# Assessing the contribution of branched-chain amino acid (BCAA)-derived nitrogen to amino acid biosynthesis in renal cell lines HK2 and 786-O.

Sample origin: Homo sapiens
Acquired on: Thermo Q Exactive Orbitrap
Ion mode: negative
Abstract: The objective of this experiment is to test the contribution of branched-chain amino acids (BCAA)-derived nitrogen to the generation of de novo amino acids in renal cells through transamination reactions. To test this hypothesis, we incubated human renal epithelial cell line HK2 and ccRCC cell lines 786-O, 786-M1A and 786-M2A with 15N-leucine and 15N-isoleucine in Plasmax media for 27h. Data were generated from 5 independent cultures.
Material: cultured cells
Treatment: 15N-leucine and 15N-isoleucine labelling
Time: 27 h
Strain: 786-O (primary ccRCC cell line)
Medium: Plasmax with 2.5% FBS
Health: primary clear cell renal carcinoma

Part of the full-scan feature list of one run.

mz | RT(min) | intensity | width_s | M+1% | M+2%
351.036 | 10.41 | 8.7e4 | 6 | - | -
321.130 | 10.41 | 5.6e4 | 7 | - | -
336.898 | 10.41 | 5.3e4 | 14 | - | -
366.004 | 10.41 | 4.8e4 | 7 | - | -
223.108 | 10.41 | 4.6e4 | 23 | - | -
105.936 | 10.43 | 6.9e5 | 31 | - | -
145.123 | 10.43 | 2.4e5 | 203 | - | -
152.035 | 10.43 | 2.4e5 | 621 | - | -
196.866 | 10.43 | 2.2e5 | 24 | - | -
411.089 | 10.43 | 1.8e5 | 5 | - | -
189.076 | 10.43 | 1.7e5 | 30 | - | -
244.118 | 10.43 | 9.2e4 | 18 | - | -
130.095 | 10.43 | 7.0e4 | 61 | - | -
265.019 | 10.43 | 6.6e4 | 6 | - | -
347.052 | 10.43 | 6.1e4 | 9 | - | -
191.128 | 10.43 | 5.6e4 | 24 | - | -
103.053 | 10.45 | 8.7e5 | 4 | - | -
219.063 | 10.45 | 7.9e5 | 9 | - | -
321.007 | 10.45 | 2.2e5 | 9 | - | -
175.061 | 10.45 | 9.7e4 | 7 | - | -
184.061 | 10.45 | 9.4e4 | 16 | - | -
368.988 | 10.45 | 8.8e4 | 5 | - | -
103.999 | 10.47 | 5.3e5 | 15 | - | -
406.001 | 10.47 | 3.5e5 | 13 | - | -
194.868 | 10.47 | 3.0e5 | 19 | - | -
306.047 | 10.47 | 2.7e5 | 14 | - | -
153.036 | 10.47 | 1.9e5 | 21 | - | -
251.165 | 10.47 | 1.9e5 | 208 | - | -
679.105 | 10.47 | 1.5e5 | 16 | - | -
254.078 | 10.47 | 1.4e5 | 14 | - | -
406.999 | 10.47 | 1.3e5 | 11 | - | -
680.103 | 10.47 | 1.3e5 | 9 | - | -
635.141 | 10.49 | 7.3e5 | 11 | - | -
153.033 | 10.49 | 6.9e5 | 15 | 17 | -
306.024 | 10.49 | 4.0e5 | 13 | - | -
657.123 | 10.49 | 3.1e5 | 14 | - | -
658.122 | 10.49 | 2.4e5 | 9 | - | -
346.055 | 10.49 | 2.3e5 | 15 | - | -
344.023 | 10.49 | 1.8e5 | 10 | - | -
107.050 | 10.49 | 1.6e5 | 201 | - | -
386.002 | 10.49 | 1.6e5 | 6 | - | -
143.045 | 10.49 | 1.4e5 | 4 | - | -
519.074 | 10.49 | 1.3e5 | 16 | - | -
76.770 | 10.49 | 1.1e5 | 15 | - | -
228.098 | 10.49 | 9.6e4 | 12 | - | -
329.054 | 10.51 | 7.4e5 | 16 | 16 | -
636.139 | 10.51 | 6.0e5 | 11 | 31 | 15
129.038 | 10.51 | 5.8e5 | 5 | - | -
273.085 | 10.51 | 4.0e5 | 14 | - | -
304.060 | 10.51 | 2.7e5 | 20 | - | -
114.936 | 10.51 | 2.6e5 | 48 | - | -
498.090 | 10.51 | 2.4e5 | 6 | - | -
388.000 | 10.51 | 1.8e5 | 5 | - | -
366.989 | 10.51 | 1.5e5 | 14 | - | -
177.033 | 10.51 | 1.4e5 | 6 | - | -
160.007 | 10.51 | 1.3e5 | 11 | - | -
135.540 | 10.51 | 5.7e4 | 10 | - | -
179.046 | 10.51 | 5.5e4 | 6 | - | -
129.092 | 10.53 | 7.2e5 | 68 | - | -
305.044 | 10.53 | 4.5e5 | 19 | - | -
76.521 | 10.53 | 4.3e5 | 13 | - | -
96.009 | 10.53 | 2.4e5 | 287 | - | -
262.086 | 10.53 | 1.5e5 | 7 | - | -
260.088 | 10.53 | 1.3e5 | 7 | - | -
146.024 | 10.55 | 4.1e5 | 7 | - | -
476.108 | 10.55 | 3.1e5 | 14 | - | -
321.087 | 10.55 | 2.9e5 | 15 | - | -
288.066 | 10.55 | 2.8e5 | 12 | - | -
147.054 | 10.55 | 2.3e5 | 15 | - | -
289.062 | 10.55 | 1.7e5 | 9 | - | -
144.066 | 10.55 | 7.5e4 | 15 | - | -
306.061 | 10.58 | 8.6e5 | 13 | - | -
147.036 | 10.58 | 6.9e5 | 10 | - | -
146.034 | 10.58 | 4.0e5 | 14 | - | -
499.090 | 10.58 | 7.6e4 | 14 | - | -
475.111 | 10.60 | 5.9e5 | 14 | - | -
337.062 | 10.60 | 5.6e5 | 15 | - | -
306.052 | 10.60 | 3.7e5 | 16 | - | -
100.040 | 10.60 | 1.6e5 | 16 | - | -
149.046 | 10.62 | 7.5e5 | 14 | - | -
202.003 | 10.62 | 6.1e5 | 16 | - | -
497.093 | 10.62 | 4.0e5 | 15 | - | -
331.045 | 10.62 | 2.9e5 | 10 | - | -
236.976 | 10.62 | 1.6e5 | 9 | - | -
434.086 | 10.62 | 6.5e4 | 11 | - | -
293.098 | 10.64 | 4.5e5 | 15 | - | -
204.051 | 10.64 | 2.8e5 | 13 | - | -
332.042 | 10.64 | 2.6e5 | 9 | - | -
134.061 | 10.64 | 2.5e5 | 411 | - | -
317.074 | 10.64 | 2.4e5 | 11 | - | -
234.978 | 10.64 | 2.4e5 | 13 | - | -
379.977 | 10.64 | 2.1e5 | 5 | - | -
203.000 | 10.64 | 2.1e5 | 11 | - | -
184.001 | 10.64 | 1.9e5 | 9 | - | -
129.540 | 10.64 | 1.6e5 | 6 | - | -
232.059 | 10.64 | 1.4e5 | 10 | - | -
250.092 | 10.64 | 6.4e4 | 8 | - | -
231.061 | 10.66 | 5.5e5 | 11 | - | -
146.094 | 10.66 | 3.1e5 | 14 | - | -
80.965 | 10.66 | 2.9e5 | 80 | - | -
